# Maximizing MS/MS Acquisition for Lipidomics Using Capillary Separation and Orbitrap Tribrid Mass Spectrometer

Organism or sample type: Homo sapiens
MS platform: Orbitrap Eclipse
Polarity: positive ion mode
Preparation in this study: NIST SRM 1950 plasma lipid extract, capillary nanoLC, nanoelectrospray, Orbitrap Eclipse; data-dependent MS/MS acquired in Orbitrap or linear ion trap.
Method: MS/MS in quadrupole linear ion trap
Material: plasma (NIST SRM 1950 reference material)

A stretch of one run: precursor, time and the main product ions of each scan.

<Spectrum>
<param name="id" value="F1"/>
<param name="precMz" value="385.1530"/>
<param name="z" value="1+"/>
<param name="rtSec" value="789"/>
<peak_mz>91.100 148.981 223.021 225.015 226.056 227.027 239.025 241.128 301.021 331.180</peak_mz>
<int>287 362 403 653 260 1000 279 471 314 581</int>
</Spectrum>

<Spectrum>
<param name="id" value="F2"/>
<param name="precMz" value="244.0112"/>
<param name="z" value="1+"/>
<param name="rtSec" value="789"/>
<peak_mz>54.937 73.068 83.054 84.986 103.026 111.970 157.944 159.976 188.071 215.961</peak_mz>
<int>864 285 1000 125 76 103 72 329 97 163</int>
</Spectrum>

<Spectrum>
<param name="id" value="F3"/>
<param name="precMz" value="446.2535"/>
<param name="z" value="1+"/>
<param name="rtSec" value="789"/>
<peak_mz>72.976 91.075 99.015 119.084 133.057 149.007 167.054 342.007 359.035 360.049</peak_mz>
<int>345 310 1000 565 223 212 171 180 296 939</int>
</Spectrum>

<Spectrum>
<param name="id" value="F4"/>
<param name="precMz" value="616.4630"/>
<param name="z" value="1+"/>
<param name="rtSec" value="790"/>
<peak_mz>71.069 84.994 119.063 133.050 176.995 223.086 227.003 291.178 515.565 563.373</peak_mz>
<int>415 481 365 1000 581 232 394 304 271 247</int>
</Spectrum>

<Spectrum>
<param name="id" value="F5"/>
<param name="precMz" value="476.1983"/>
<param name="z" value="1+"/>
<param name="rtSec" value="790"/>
<peak_mz>102.073 123.126 149.009 202.084 227.081 240.065 240.967 284.212 284.807 461.218</peak_mz>
<int>366 475 307 1000 323 417 571 404 281 375</int>
</Spectrum>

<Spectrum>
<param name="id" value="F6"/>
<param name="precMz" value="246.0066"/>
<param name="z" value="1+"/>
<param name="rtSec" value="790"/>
<peak_mz>54.965 56.972 69.038 83.058 99.020 109.106 115.046 131.985 145.015 161.906</peak_mz>
<int>235 146 509 183 134 175 1000 141 124 427</int>
</Spectrum>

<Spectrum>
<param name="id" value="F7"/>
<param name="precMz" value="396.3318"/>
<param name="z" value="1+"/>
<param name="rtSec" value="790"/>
<peak_mz>59.951 68.966 71.020 84.966 89.089 100.951 120.930 133.086 239.218 379.281</peak_mz>
<int>136 127 125 1000 297 142 162 396 104 179</int>
</Spectrum>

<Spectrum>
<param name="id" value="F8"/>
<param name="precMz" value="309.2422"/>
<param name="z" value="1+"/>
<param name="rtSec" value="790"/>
<peak_mz>57.014 58.913 84.953 115.030 123.062 175.114 179.116 207.094 221.053 291.119</peak_mz>
<int>357 1000 391 234 446 138 195 192 326 148</int>
</Spectrum>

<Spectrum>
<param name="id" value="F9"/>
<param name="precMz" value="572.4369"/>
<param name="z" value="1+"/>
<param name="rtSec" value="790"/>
<peak_mz>85.090 88.950 109.085 133.153 155.074 173.099 371.256 378.312 383.292 555.466</peak_mz>
<int>49 171 170 167 131 93 42 43 1000 68</int>
</Spectrum>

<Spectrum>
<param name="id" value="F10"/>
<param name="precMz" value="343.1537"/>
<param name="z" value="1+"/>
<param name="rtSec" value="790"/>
<peak_mz>56.929 72.985 81.087 91.060 105.068 123.115 163.007 202.147 325.178 326.862</peak_mz>
<int>106 279 129 334 668 146 1000 166 239 131</int>
</Spectrum>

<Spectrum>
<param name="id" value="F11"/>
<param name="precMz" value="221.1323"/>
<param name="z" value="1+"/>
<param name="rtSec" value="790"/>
<peak_mz>57.032 72.975 91.011 95.039 137.094 143.059 161.047 165.041 179.086 193.106</peak_mz>
<int>491 805 1000 152 445 446 228 389 351 179</int>
</Spectrum>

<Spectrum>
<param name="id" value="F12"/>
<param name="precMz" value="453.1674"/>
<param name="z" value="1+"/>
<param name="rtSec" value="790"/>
<peak_mz>81.067 100.117 138.145 142.059 156.146 195.149 281.110 314.333 354.280 436.258</peak_mz>
<int>55 152 135 771 719 122 136 113 1000 58</int>
</Spectrum>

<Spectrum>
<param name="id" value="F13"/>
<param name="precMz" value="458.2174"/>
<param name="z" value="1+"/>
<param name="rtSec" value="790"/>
<peak_mz>72.981 91.019 119.103 149.014 167.020 221.094 225.005 238.973 295.038 298.967</peak_mz>
<int>243 232 548 529 541 559 1000 864 274 938</int>
</Spectrum>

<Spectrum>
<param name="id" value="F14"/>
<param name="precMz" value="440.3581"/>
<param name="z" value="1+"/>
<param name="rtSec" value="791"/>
<peak_mz>59.023 85.115 88.961 119.112 119.978 123.112 133.129 184.063 283.264 423.061</peak_mz>
<int>406 506 1000 683 308 261 853 446 276 350</int>
</Spectrum>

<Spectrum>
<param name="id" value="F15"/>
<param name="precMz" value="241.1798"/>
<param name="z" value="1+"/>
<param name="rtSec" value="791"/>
<peak_mz>54.927 56.992 68.962 71.028 83.063 95.025 97.136 109.035 121.065 223.139</peak_mz>
<int>596 963 1000 535 827 743 775 910 516 574</int>
</Spectrum>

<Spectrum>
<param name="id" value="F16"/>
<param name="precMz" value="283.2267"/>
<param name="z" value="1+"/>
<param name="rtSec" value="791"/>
<peak_mz>54.941 56.972 88.046 142.099</peak_mz>
<int>101 22 369 1000</int>
</Spectrum>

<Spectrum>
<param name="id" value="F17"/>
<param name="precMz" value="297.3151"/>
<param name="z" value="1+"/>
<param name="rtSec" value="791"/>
<peak_mz>55.003 56.899 69.083 73.021 91.003 95.068 133.077 225.094 227.023 279.204</peak_mz>
<int>318 274 235 287 243 231 809 357 1000 296</int>
</Spectrum>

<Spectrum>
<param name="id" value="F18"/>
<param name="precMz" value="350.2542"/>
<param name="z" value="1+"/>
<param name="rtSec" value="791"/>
<peak_mz>74.026 99.033 117.139 122.958 133.050 143.065 171.068 177.015 202.133 332.199</peak_mz>
<int>146 170 139 292 490 359 1000 176 155 113</int>
</Spectrum>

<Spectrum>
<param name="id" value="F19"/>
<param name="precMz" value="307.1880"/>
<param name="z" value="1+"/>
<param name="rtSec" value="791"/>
<peak_mz>68.997 95.082 108.989 121.051 163.035 176.877 212.994 233.127 261.183 289.203</peak_mz>
<int>196 158 189 1000 247 166 377 226 246 518</int>
</Spectrum>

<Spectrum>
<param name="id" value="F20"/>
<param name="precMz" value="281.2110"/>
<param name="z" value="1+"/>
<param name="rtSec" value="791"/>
<peak_mz>56.977 69.002 73.023 91.041 107.103 133.082 135.072 150.988 264.993 266.987</peak_mz>
<int>105 191 90 96 219 1000 323 97 95 161</int>
</Spectrum>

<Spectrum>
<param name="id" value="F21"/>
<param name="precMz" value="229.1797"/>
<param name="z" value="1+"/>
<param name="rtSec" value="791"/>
<peak_mz>54.932 68.971 83.067 95.097 100.099 108.017 114.045 114.998 150.982 173.117</peak_mz>
<int>74 184 40 42 1000 129 99 57 53 57</int>
</Spectrum>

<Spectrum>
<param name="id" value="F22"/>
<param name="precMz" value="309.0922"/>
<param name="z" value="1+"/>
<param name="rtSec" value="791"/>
<peak_mz>56.926 58.992 84.991 114.967 123.008 175.088 179.060 196.983 207.134 221.092</peak_mz>
<int>348 1000 309 278 516 226 207 220 211 387</int>
</Spectrum>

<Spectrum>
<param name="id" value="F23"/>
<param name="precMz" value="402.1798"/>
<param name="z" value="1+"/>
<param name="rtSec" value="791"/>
<peak_mz>70.955 149.005 223.037 225.137 226.052 227.011 227.996 298.329 362.942 363.247</peak_mz>
<int>569 789 612 852 1000 678 995 608 706 661</int>
</Spectrum>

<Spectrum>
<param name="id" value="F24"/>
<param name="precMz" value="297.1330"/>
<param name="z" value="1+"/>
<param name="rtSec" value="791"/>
<peak_mz>54.902 73.081 81.098 91.044 133.098 225.094 227.009 279.130 282.928 297.134</peak_mz>
<int>268 264 245 211 705 323 1000 252 203 443</int>
</Spectrum>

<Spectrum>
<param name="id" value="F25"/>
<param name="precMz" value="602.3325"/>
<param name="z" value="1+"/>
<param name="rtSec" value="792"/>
<peak_mz>89.087 111.002 119.040 120.092 133.095 199.107 299.177 300.212 585.181 586.361</peak_mz>
<int>31 28 1000 376 57 24 58 30 43 108</int>
</Spectrum>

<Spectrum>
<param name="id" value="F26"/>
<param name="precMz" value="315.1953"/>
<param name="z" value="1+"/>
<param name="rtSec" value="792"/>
<peak_mz>54.898 81.065 90.982 92.031 121.150 139.099 148.978 187.070 203.118 226.082</peak_mz>
<int>524 456 1000 542 594 801 607 827 922 504</int>
</Spectrum>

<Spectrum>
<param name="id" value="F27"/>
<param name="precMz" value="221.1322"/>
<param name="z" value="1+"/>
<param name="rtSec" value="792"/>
<peak_mz>57.028 72.951 74.013 91.062 92.049 138.088 143.105 144.001 166.045 204.060</peak_mz>
<int>283 767 380 1000 578 287 201 461 205 185</int>
</Spectrum>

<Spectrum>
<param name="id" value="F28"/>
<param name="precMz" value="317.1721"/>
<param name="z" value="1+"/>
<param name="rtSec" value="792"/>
<peak_mz>123.157 132.952 135.163 161.061 215.012 216.110 217.058 257.049 261.077 299.363</peak_mz>
<int>347 516 398 628 419 500 1000 462 663 345</int>
</Spectrum>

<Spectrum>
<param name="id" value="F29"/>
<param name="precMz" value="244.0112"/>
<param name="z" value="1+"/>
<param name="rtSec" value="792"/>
<peak_mz>55.044 84.046 98.990 133.079 145.023 160.975 162.972 188.988 217.098 227.122</peak_mz>
<int>715 931 705 491 1000 706 760 784 701 579</int>
</Spectrum>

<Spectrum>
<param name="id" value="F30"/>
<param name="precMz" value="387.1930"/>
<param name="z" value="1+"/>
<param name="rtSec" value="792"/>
<peak_mz>73.004 149.009 167.079 223.138 225.076 227.014 239.060 241.128 301.046 331.087</peak_mz>
<int>268 308 248 252 603 1000 233 345 231 688</int>
</Spectrum>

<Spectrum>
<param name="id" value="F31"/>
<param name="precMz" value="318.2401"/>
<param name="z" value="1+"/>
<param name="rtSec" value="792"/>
<peak_mz>54.906 57.019 81.098 99.063 101.954 113.069 123.046 145.100 202.042 300.167</peak_mz>
<int>194 150 270 223 211 1000 289 160 401 288</int>
</Spectrum>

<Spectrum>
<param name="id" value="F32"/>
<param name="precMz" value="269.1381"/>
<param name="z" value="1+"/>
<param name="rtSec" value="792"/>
<peak_mz>54.928 56.950 69.091 71.014 81.011 95.050 99.069 100.016 109.086 158.115</peak_mz>
<int>457 477 278 492 274 270 1000 534 302 359</int>
</Spectrum>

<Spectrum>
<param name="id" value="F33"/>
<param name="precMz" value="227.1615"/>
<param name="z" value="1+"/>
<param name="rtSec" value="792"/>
<peak_mz>55.039 55.956 57.010 60.017 67.044 81.010 84.063 88.022 95.062 109.128</peak_mz>
<int>1000 378 278 216 203 271 313 177 421 186</int>
</Spectrum>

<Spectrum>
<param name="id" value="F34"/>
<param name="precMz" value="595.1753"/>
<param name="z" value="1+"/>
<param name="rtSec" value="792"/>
<peak_mz>119.089 119.998 121.062 123.093 213.056 357.142 409.148 469.254 577.386 578.202</peak_mz>
<int>768 354 343 152 526 205 1000 219 189 158</int>
</Spectrum>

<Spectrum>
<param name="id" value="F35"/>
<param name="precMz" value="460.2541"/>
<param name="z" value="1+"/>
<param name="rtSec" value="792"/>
<peak_mz>119.107 133.062 135.001 149.033 167.080 225.028 226.075 239.021 298.941 299.952</peak_mz>
<int>1000 318 232 312 236 398 306 242 249 362</int>
</Spectrum>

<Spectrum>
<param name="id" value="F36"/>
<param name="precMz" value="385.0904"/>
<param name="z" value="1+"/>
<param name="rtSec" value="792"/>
<peak_mz>72.981 91.068 119.130 149.033 167.024 221.099 225.050 227.007 239.102 299.015</peak_mz>
<int>131 142 169 191 149 397 1000 163 447 232</int>
</Spectrum>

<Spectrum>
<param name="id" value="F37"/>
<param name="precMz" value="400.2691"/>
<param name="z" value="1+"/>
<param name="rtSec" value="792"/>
<peak_mz>57.009 87.979 119.082 120.079 133.067 199.124 199.939 249.130 267.192 277.103</peak_mz>
<int>48 48 1000 605 33 28 26 23 33 28</int>
</Spectrum>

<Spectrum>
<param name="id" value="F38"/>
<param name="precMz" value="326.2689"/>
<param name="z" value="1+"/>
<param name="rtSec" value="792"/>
<peak_mz>56.963 58.922 70.965 88.061 100.111 123.152 207.017 209.974 308.193 326.270</peak_mz>
<int>410 521 213 228 224 187 172 201 151 1000</int>
</Spectrum>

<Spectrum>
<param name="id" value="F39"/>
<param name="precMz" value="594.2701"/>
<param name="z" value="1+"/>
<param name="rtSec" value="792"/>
<peak_mz>90.966 111.043 119.129 129.002 132.984 146.960 162.918 285.048 541.330 577.291</peak_mz>
<int>132 65 1000 97 299 64 133 95 67 253</int>
</Spectrum>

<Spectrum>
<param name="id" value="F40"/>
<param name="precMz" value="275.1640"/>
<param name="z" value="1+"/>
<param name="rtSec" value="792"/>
<peak_mz>57.029 85.082 95.106 105.000 121.090 133.092 197.037 201.131 257.184 275.164</peak_mz>
<int>44 47 76 1000 50 47 499 53 116 766</int>
</Spectrum>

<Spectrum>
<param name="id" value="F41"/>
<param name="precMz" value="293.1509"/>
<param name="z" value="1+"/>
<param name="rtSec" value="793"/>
<peak_mz>56.889 95.095 101.050 123.014 149.020 181.055 197.052 233.128 237.090 275.133</peak_mz>
<int>37 33 159 1000 61 45 165 58 39 49</int>
</Spectrum>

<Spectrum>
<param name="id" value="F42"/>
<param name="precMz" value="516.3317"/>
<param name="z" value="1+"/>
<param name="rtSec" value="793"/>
<peak_mz>85.075 100.102 104.077 119.123 121.016 135.024 147.089 184.007 281.170 415.104</peak_mz>
<int>255 170 76 1000 60 119 101 200 52 167</int>
</Spectrum>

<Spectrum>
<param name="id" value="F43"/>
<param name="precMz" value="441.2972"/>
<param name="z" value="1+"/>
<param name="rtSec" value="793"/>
<peak_mz>99.045 119.125 121.068 123.061 132.929 135.005 180.906 284.749 315.105 352.068</peak_mz>
<int>1000 834 44 74 42 60 66 40 83 415</int>
</Spectrum>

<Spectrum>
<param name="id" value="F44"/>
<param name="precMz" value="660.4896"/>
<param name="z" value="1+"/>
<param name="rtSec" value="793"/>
<peak_mz>70.966 83.013 85.050 89.093 133.021 135.118 176.995 191.186 209.121 642.225</peak_mz>
<int>441 366 413 1000 871 544 340 285 271 334</int>
</Spectrum>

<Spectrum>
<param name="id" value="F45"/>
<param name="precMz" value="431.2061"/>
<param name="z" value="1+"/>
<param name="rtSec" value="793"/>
<peak_mz>72.909 91.104 98.922 119.087 133.114 135.059 208.960 360.862 361.171 431.203</peak_mz>
<int>90 112 1000 317 603 145 206 172 129 467</int>
</Spectrum>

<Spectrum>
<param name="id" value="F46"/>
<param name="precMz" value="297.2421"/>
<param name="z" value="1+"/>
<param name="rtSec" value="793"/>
<peak_mz>69.045 73.044 91.044 123.105 133.030 134.072 226.045 227.067 228.021 280.037</peak_mz>
<int>234 248 304 241 343 384 420 553 1000 385</int>
</Spectrum>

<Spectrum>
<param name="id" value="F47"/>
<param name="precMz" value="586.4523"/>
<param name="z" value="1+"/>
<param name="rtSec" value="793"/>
<peak_mz>87.103 89.004 119.096 120.123 123.097 133.092 177.148 371.133 452.127 569.654</peak_mz>
<int>96 238 1000 345 95 289 111 81 63 69</int>
</Spectrum>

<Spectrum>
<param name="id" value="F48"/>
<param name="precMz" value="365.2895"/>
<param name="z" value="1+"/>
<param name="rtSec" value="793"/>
<peak_mz>56.918 81.037 88.043 94.989 101.136 123.132 157.058 285.206 306.147 348.131</peak_mz>
<int>847 566 480 375 1000 734 486 474 438 407</int>
</Spectrum>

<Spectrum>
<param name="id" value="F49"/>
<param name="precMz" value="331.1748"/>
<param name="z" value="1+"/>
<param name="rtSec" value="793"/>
<peak_mz>57.002 67.022 91.067 98.951 108.027 148.967 174.968 228.966 270.938 313.178</peak_mz>
<int>145 144 252 1000 445 139 177 237 241 232</int>
</Spectrum>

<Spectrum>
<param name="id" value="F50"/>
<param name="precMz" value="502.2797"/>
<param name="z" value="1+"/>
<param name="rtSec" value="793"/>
<peak_mz>74.080 88.028 110.955 119.090 123.047 135.072 301.003 361.191 431.177 456.376</peak_mz>
<int>35 1000 51 295 37 83 40 40 46 59</int>
</Spectrum>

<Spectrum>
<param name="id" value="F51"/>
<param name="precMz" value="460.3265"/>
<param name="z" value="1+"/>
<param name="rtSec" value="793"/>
<peak_mz>119.089 133.102 135.073 167.026 225.109 226.060 239.126 246.153 299.108 300.008</peak_mz>
<int>1000 82 69 82 91 100 90 63 68 75</int>
</Spectrum>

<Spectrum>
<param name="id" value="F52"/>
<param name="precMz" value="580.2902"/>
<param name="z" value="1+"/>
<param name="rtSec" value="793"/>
<peak_mz>97.056 119.066 128.955 132.977 148.986 265.134 278.960 375.200 524.980 544.212</peak_mz>
<int>124 1000 100 813 171 112 145 108 94 104</int>
</Spectrum>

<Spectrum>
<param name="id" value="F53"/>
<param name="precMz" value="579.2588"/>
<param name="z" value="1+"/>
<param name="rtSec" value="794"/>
<peak_mz>119.072 123.062 133.038 149.005 241.043 279.254 382.983 411.267 475.053 561.251</peak_mz>
<int>188 80 1000 89 67 81 67 127 72 107</int>
</Spectrum>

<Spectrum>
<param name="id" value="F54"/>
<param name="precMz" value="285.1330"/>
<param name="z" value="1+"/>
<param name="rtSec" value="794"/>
<peak_mz>56.947 71.031 84.062 95.039 99.099 143.989 225.141 239.127 267.129 268.901</peak_mz>
<int>634 429 422 584 760 429 448 424 526 1000</int>
</Spectrum>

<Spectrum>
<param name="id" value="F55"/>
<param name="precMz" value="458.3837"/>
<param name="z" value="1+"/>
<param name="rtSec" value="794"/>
<peak_mz>109.114 120.143 127.080 135.128 181.103 185.100 199.124 203.171 423.264 441.177</peak_mz>
<int>274 408 1000 171 480 208 187 312 158 328</int>
</Spectrum>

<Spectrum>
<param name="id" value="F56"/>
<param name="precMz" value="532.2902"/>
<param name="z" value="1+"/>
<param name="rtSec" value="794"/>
<peak_mz>117.981 119.013 133.010 158.961 183.998 216.177 267.252 284.791 395.309 514.105</peak_mz>
<int>217 1000 273 226 248 280 325 259 242 248</int>
</Spectrum>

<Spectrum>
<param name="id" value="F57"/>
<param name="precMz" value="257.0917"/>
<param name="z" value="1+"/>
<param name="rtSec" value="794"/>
<peak_mz>54.930 56.962 71.018 85.088 95.006 108.010 123.090 136.044 173.023 201.178</peak_mz>
<int>365 1000 339 320 410 770 351 421 338 327</int>
</Spectrum>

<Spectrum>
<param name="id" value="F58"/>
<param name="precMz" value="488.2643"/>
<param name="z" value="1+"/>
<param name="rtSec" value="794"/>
<peak_mz>74.076 104.020 119.097 135.081 203.142 270.112 281.157 415.099 417.393 470.212</peak_mz>
<int>360 31 1000 118 45 22 42 34 30 45</int>
</Spectrum>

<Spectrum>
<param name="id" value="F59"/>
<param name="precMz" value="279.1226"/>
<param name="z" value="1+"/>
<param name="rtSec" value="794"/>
<peak_mz>56.971 81.102 133.083 148.979</peak_mz>
<int>148 20 33 1000</int>
</Spectrum>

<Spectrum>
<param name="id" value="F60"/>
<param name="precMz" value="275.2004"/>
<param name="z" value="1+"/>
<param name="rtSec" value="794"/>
<peak_mz>84.944 95.041 105.081 135.044 187.057 191.036 197.081 201.134 219.099 257.096</peak_mz>
<int>53 51 1000 42 37 44 521 39 44 122</int>
</Spectrum>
